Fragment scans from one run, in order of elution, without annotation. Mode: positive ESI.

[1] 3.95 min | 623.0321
strong (>30%): 540.0044 623.0321
medium (5-30%): 331.9436 351.9518 393.9636 413.9714 415.9660 455.9839 475.9901 477.9860 541.0076 558.0150
weak (<5%): 289.9317 457.9812 478.9862

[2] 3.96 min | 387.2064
strong (>30%): 285.1693 387.2066
medium (5-30%): 124.9938 286.1745 327.1814 385.1913
weak (<5%): 105.0402 107.0558 109.0370 121.0724 131.0623 145.0747 157.0799 159.0954 161.1086 173.1113 183.0961 185.1097 189.0675 195.0107 203.0477 213.1497 215.0554 297.1718 329.1635 341.1944 355.1789 357.1915

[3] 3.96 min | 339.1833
strong (>30%): 339.1826
medium (5-30%): 79.0183 91.0227 95.0176 105.0396 107.0555 109.0349 111.0517 117.0402 119.0576 121.0715 131.0575 133.0734 135.0542 137.0690 143.0585 145.0761 147.0899 149.0699 157.0765 163.0903 165.0708 165.1048 169.0780 173.1105 175.0896 185.1113 215.1245

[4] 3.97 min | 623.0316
strong (>30%): 477.9860 540.0037 623.0316
medium (5-30%): 331.9435 351.9509 393.9642 413.9708 415.9653 455.9829 475.9894 541.0074 558.0148
weak (<5%): 289.9310 353.9478 457.9775

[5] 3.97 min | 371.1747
strong (>30%): 353.1630 371.1746
medium (5-30%): 91.0215 93.0372 105.0395 131.0597 159.0925 161.0709 171.0935 187.0169 201.0309 201.1099 202.0393 215.0497 215.0882 227.0859 254.1364 271.0807 271.1169 272.1191 310.1774 313.1636 325.1662 337.1663 339.1431 354.1686 355.1732 369.1933

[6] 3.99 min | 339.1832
strong (>30%): 339.1837
medium (5-30%): 91.0232 105.0385 107.0560 119.0573 121.0731 130.0594 131.0578 133.0752 135.0908 144.0656 145.0753 146.0786 149.0716 159.0956 173.1108 337.1700
weak (<5%): 97.0324 109.0705 135.0544 143.0585 157.0796 158.0842 161.1118 171.0967 175.0916 185.1138 188.0716

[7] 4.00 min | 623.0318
strong (>30%): 540.0044 623.0316
medium (5-30%): 289.9308 331.9433 351.9501 393.9633 413.9710 415.9664 455.9813 475.9892 477.9850 541.0056 558.0156
weak (<5%): 353.9457 457.9782 559.0196

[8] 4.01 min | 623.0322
strong (>30%): 540.0040 623.0319
medium (5-30%): 331.9436 351.9505 393.9640 413.9706 415.9665 455.9827 475.9904 477.9850 541.0071 558.0161
weak (<5%): 289.9314 353.9455 457.9755

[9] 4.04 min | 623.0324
strong (>30%): 477.9855 540.0037 623.0319
medium (5-30%): 331.9438 351.9514 393.9634 413.9705 415.9662 455.9833 457.9782 475.9894 541.0072 558.0153
weak (<5%): 269.9227 287.9353 289.9288 290.9159 333.9409 353.9469

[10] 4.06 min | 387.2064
strong (>30%): 285.1692 387.2064
medium (5-30%): 119.0572 124.9929 145.0753 286.1729 355.1775 385.1888
weak (<5%): 93.0377 105.0386 107.0558 135.0542 147.0550 147.0918 149.0703 157.0780 159.0927 161.0721 168.0671 173.0719 173.1103 185.1122 187.0921 299.1113 327.1811 339.1486 353.1617 385.2267

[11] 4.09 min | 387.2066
strong (>30%): 285.1689 387.2061
medium (5-30%): 124.9936 286.1731
weak (<5%): 287.1796 327.1828 385.2264

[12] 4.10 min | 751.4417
strong (>30%): 387.2065
medium (5-30%): 285.1695 388.2100 401.2221 405.1891
weak (<5%): 124.9935 286.1729 343.2149 389.2137 401.1901 403.2015 403.2364

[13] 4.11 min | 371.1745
strong (>30%): 257.0633 339.1463
medium (5-30%): 159.0179 188.0236 202.0403 203.0467 245.0632 258.0674 311.1489 329.1596 340.1495 341.1683 354.1725 369.1929 371.1733
weak (<5%): 93.0377 133.0737 145.0759 159.0912 171.0954 177.0688 187.0138 189.0280 201.0328 259.0771 353.1635 357.1607 359.1800

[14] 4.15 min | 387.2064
strong (>30%): 285.1698 387.2064
medium (5-30%): 124.9936 286.1730 385.1913
weak (<5%): 133.0759 327.1835 355.1773 357.1953 370.2025

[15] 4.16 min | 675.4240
strong (>30%): 323.1870 341.1991 343.2149 355.1789
medium (5-30%): 324.1917 339.1832 342.2026 344.2181 345.2277 356.1830 357.1946
weak (<5%): 340.1893 353.1640 358.1979 359.2085

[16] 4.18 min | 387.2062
strong (>30%): 285.1695 387.2061
medium (5-30%): 124.9937 286.1733 385.1894
weak (<5%): 84.9273 105.0408 203.0851 273.1319 327.1467 327.1833 339.1545 355.1772 357.1661 357.1947 369.1922 370.2008

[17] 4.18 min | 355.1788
strong (>30%): 355.1792
medium (5-30%): 93.0393 95.0540 105.0387 107.0578 119.0562 121.0740 123.0530 131.0603 133.0734 135.0924 145.0771 146.0564 147.0900 149.0707 157.0788 159.0951 161.0732 169.0798 171.0954 173.1095 187.0910 189.0174 209.0271 279.1151 327.1867 339.1866 353.1622

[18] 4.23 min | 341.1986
strong (>30%): 341.1983
medium (5-30%): 149.0712
weak (<5%): 105.0387 107.0563 109.0363 119.0571 121.0726 131.0591 133.0733 135.0541 135.0901 145.0752 147.0922 155.0614 157.0773 159.0946 161.0718 161.1103 167.0167 171.0958 173.1108 183.0954 199.1272 215.1240 283.1925 300.2230 303.1531 339.1837

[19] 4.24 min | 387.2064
strong (>30%): 385.1909 385.2236 387.2050
medium (5-30%): 119.0556 124.9941 131.0592 145.0767 159.0920 285.1700 327.1853 357.1938
weak (<5%): 93.0383 105.0418 109.0711 155.0620 161.1097 169.0777 185.1137 197.1120 217.1013 283.1552 286.1720 315.1783 325.2042 345.2318 353.1640 369.1966 371.1728

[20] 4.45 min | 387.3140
strong (>30%): 115.0578 116.0422
medium (5-30%): 70.0296 113.0414 133.0713 141.0400 158.0579 203.0854 283.1537 287.1493 333.2790 341.1622 341.1969 351.2924 352.2766 355.1789 369.1936 369.3028 370.2022 370.2874 385.1920 385.2257
weak (<5%): 97.0440 117.0444 121.0738 327.1815 342.1660 356.1809

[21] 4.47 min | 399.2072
strong (>30%): 399.2067
medium (5-30%): 339.1833
weak (<5%): 93.0379 95.0537 105.0398 107.0565 109.0350 119.0576 121.0367 121.0736 125.0671 131.0592 133.0741 135.0541 139.0095 145.0781 157.0760 159.0934 165.0668 169.0805 171.0962 173.0716 337.1654 340.1843 341.1997 357.1925 397.1896 397.2256

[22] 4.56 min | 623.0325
strong (>30%): 540.0040 623.0315
medium (5-30%): 289.9305 331.9432 351.9519 393.9632 413.9705 415.9661 455.9823 475.9902 477.9851 541.0053 558.0151
weak (<5%): 269.9225 457.9797 478.9849

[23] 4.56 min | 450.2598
strong (>30%): 286.1648 350.1672
medium (5-30%): 136.0476 150.0647 198.0368 280.1208 287.1681 351.1696 354.2296 368.2475 386.2602 418.2316
weak (<5%): 141.9672 155.9859 171.0099 212.0524 216.1191 218.1328 244.1535 260.1470 288.1747 348.1875 352.1636 355.2350 369.2519 432.2472 447.2281 450.2607

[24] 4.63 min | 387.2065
strong (>30%): 327.1823 341.1989
medium (5-30%): 107.0561 145.0759 159.0940 219.0811 275.1119 283.1532 287.1491 325.2036 328.1858 342.2021 355.1793 369.1935 370.2020 385.2265 387.2065
weak (<5%): 79.0201 105.0402 119.0572 133.0742 157.0764 175.0519 189.0679 287.1107 311.1867 340.1922 385.1909

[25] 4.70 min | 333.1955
strong (>30%): 165.0682 203.0876
medium (5-30%): 105.0398 109.0717 137.0701 149.0716 166.0719 177.0695 189.0709 191.0861 205.1030 283.1564 301.1682
weak (<5%): 93.0381 107.0560 119.0577 121.0736 135.0542 145.0757 157.0779 161.0726 163.0886 173.0743 175.0898 190.0757 204.0906 217.1044 255.1591

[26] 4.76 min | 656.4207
strong (>30%): 339.1833 341.1989
medium (5-30%): 340.1869 342.2021 357.1944
weak (<5%): 343.2107

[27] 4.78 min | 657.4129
strong (>30%): 339.1836
medium (5-30%): 340.1866 341.1971 357.1946
weak (<5%): 342.2016 358.1981

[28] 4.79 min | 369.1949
strong (>30%): 369.1951
medium (5-30%): 79.0200 81.0357 91.0229 105.0402 107.0546 109.0721 119.0574 121.0361 121.0720 131.0583 133.0742 145.0753 147.0925 157.0778 159.0928 161.0737 164.9984 165.0675 175.0891 177.0710 189.1069 197.1111 199.1257 267.1317 341.2018 357.1833 367.1774

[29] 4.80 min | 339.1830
strong (>30%): 339.1830
weak (<5%): 79.0211 81.0359 91.0229 95.0547 105.0415 119.0561 121.0736 131.0600 133.0741 135.0903 143.0620 145.0763 147.0548 147.0912 149.0736 161.0730 161.1136 173.1129 179.1229 183.0952 185.1093 189.1117 199.1278 215.1226 247.0824 259.0755 279.0792

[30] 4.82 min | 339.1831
strong (>30%): 339.1827
weak (<5%): 81.0367 91.0238 93.0378 105.0400 107.0559 109.0741 119.0567 121.0738 131.0595 133.0766 135.0900 145.0768 149.0727 155.0599 157.0724 159.0928 161.0734 161.1103 163.1248 171.0930 173.0705 173.1117 183.0971 187.0896 199.1293 253.0582 331.1826

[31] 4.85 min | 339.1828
strong (>30%): 339.1830
weak (<5%): 105.0436 107.0554 109.0361 121.0703 123.0535 129.0442 133.0744 145.0763 151.0549 155.0596 157.0768 159.0905 161.0720 165.0688 195.0979 223.0457 274.1260

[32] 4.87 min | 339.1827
strong (>30%): 339.1829
weak (<5%): 81.0360 95.0179 95.0535 105.0388 107.0554 109.0729 121.0726 123.0531 135.0562 135.0926 136.0943 145.0779 147.0894 156.0703 157.0785 159.0922 161.0715 161.1067 171.0925 173.1091 187.1318 189.0699 265.0918 279.0754 283.1931 311.1547

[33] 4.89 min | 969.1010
strong (>30%): 339.1837 652.3897 652.8911
medium (5-30%): 340.1868 357.1949 494.2841 653.3925 653.8954 655.3975
weak (<5%): 341.1946 358.1988 494.7855 495.2892 503.2898 503.7902 654.3939 656.4002 671.3633

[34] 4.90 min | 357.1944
strong (>30%): 81.0361 105.0399 107.0557 119.0571 121.0729 133.0749 145.0767 147.0896 159.0935 161.0727 355.1781 357.1947
medium (5-30%): 79.0205 93.0375 95.0544 131.0593 135.0911 143.0619 155.0617 157.0776 171.0942 173.1115 175.0898 183.0955 185.1132 313.1704 329.1696 331.1901

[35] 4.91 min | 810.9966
strong (>30%): 494.2821 494.7834 495.2901 652.3887 652.8911 653.3922 671.3633
medium (5-30%): 135.0911 299.1888 317.1999 336.1736 337.1809 345.1813 355.1501 373.1612 391.1717 473.2938 493.2786 495.7926 496.2944 497.3129 503.2870 503.7897 504.2928 653.8932 654.3946 672.3684 673.3775

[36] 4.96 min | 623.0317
strong (>30%): 477.9854 540.0040 623.0322
medium (5-30%): 311.1868 331.9442 351.9516 393.9638 413.9706 415.9666 455.9837 475.9905 541.0068 558.0159
weak (<5%): 269.9228 289.9307 291.9276 457.9797 478.9814

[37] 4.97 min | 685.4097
strong (>30%): 369.1951
medium (5-30%): 341.1995 357.2315 370.1981 371.2103 373.1899
weak (<5%): 311.1855 313.1998 339.1841 343.2135 355.1807 367.1795 372.2141

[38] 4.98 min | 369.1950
strong (>30%): 369.1947
weak (<5%): 81.0379 91.0212 93.0366 95.0198 95.0536 105.0391 107.0570 109.0708 119.0566 120.0582 121.0737 131.0590 133.0752 135.0915 143.0635 145.0770 157.0784 161.0737 171.0970 175.0903 185.1119 187.1254 211.1342 217.1027 225.1415 311.1810 367.2083

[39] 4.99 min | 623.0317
strong (>30%): 477.9852 540.0043 623.0322
medium (5-30%): 331.9424 351.9494 393.9637 413.9706 415.9659 455.9826 475.9903 541.0061 558.0156
weak (<5%): 289.9303 329.9477 353.9467 457.9793

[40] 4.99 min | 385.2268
strong (>30%): 325.2025 385.2278
medium (5-30%): 91.0217 93.0376 95.0539 105.0394 107.0557 119.0573 121.0737 133.0757 135.0888 143.0615 145.0774 147.0928 157.0770 159.0931 161.1098 171.0951 173.1136 185.1116 323.1880 326.2075 341.1675 343.2137 383.2112
weak (<5%): 131.0574 163.0897 327.2166

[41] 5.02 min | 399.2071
strong (>30%): 399.2070
medium (5-30%): 341.1982
weak (<5%): 93.0375 105.0407 107.0557 119.0566 121.0751 131.0592 139.0120 143.0591 145.0752 149.0725 149.1091 157.0751 159.0934 171.0939 177.0704 277.1609 323.1877 337.1691 339.1824 340.1838 342.2025 357.2315 359.1779 369.1950 383.2105 397.1890

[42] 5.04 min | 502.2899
strong (>30%): 361.2641
medium (5-30%): 81.0362 91.0221 93.0382 95.0535 105.0413 107.0549 109.0726 119.0575 121.0741 129.0282 131.0582 133.0747 135.0900 145.0749 147.0929 157.0765 161.0730 161.1093 171.0945 185.1118 201.1449 203.1609 269.2132 330.2695 359.1794 362.2677 401.1935

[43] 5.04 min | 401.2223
strong (>30%): 341.1984 401.2216
medium (5-30%): 277.1636 342.2016 357.2292 383.2095 386.2622 399.2072
weak (<5%): 95.0536 107.0556 119.0592 121.0715 133.0747 145.0757 147.0891 171.0943 173.1106 183.0964 211.1285 278.1673 323.1849 326.2401 339.1817 343.1789 343.2065 344.2497 358.2332 359.1811

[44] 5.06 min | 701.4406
strong (>30%): 339.1832 385.2273
medium (5-30%): 325.2035 340.1866 386.2309 387.2083
weak (<5%): 341.1940 357.1939 383.2110

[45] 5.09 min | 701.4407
strong (>30%): 339.1834 385.2274
medium (5-30%): 325.2030 340.1871 383.2109 386.2308 387.2074
weak (<5%): 357.1948 371.2115 384.2147 388.2091

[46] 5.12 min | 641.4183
strong (>30%): 325.2032 339.1830
medium (5-30%): 326.2068 327.2157 340.1870
weak (<5%): 341.1968 357.1954

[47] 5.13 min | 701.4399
strong (>30%): 385.2275
medium (5-30%): 325.2032 339.1830 340.1874 383.2111 386.2301 387.2088 387.2375 399.2065
weak (<5%): 326.2062 341.1993 369.1942 371.2105

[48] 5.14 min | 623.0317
strong (>30%): 540.0040 623.0323
medium (5-30%): 331.9442 351.9516 393.9631 413.9720 415.9663 455.9823 475.9901 477.9853 541.0065 558.0148
weak (<5%): 289.9307 457.9785 478.9863

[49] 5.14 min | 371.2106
strong (>30%): 369.1962 371.2106
weak (<5%): 91.0218 105.0405 107.0184 117.0408 119.0575 121.0733 123.0530 130.0565 133.0749 136.0571 145.0777 147.0541 147.0939 149.0720 151.0493 157.0750 159.0936 185.0794 185.1097 186.1151 199.0943 203.0488 212.1335 305.1255 311.1901 312.1902

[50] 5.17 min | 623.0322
strong (>30%): 540.0040 623.0319
medium (5-30%): 289.9304 331.9434 351.9510 393.9634 413.9701 415.9665 455.9831 475.9893 477.9854 541.0073 558.0156
weak (<5%): 353.9460 457.9800

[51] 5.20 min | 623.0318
strong (>30%): 540.0040 623.0320
medium (5-30%): 331.9433 351.9510 393.9635 413.9705 415.9662 455.9834 475.9896 477.9851 541.0063 558.0161
weak (<5%): 289.9313 333.9386 353.9459 457.9816 478.9847

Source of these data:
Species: Sarcophyton glaucum
MS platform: maXis
Extract: dichloromethane-methanol (1:1)
Method: C18 reverse phase, ESI positive, maXis
Genotype: clade D
Latitude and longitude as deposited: 7.31 N, 134.52 E
Material: soft coral tissue, dried
Project: Sarcophyton coral samples from Palau
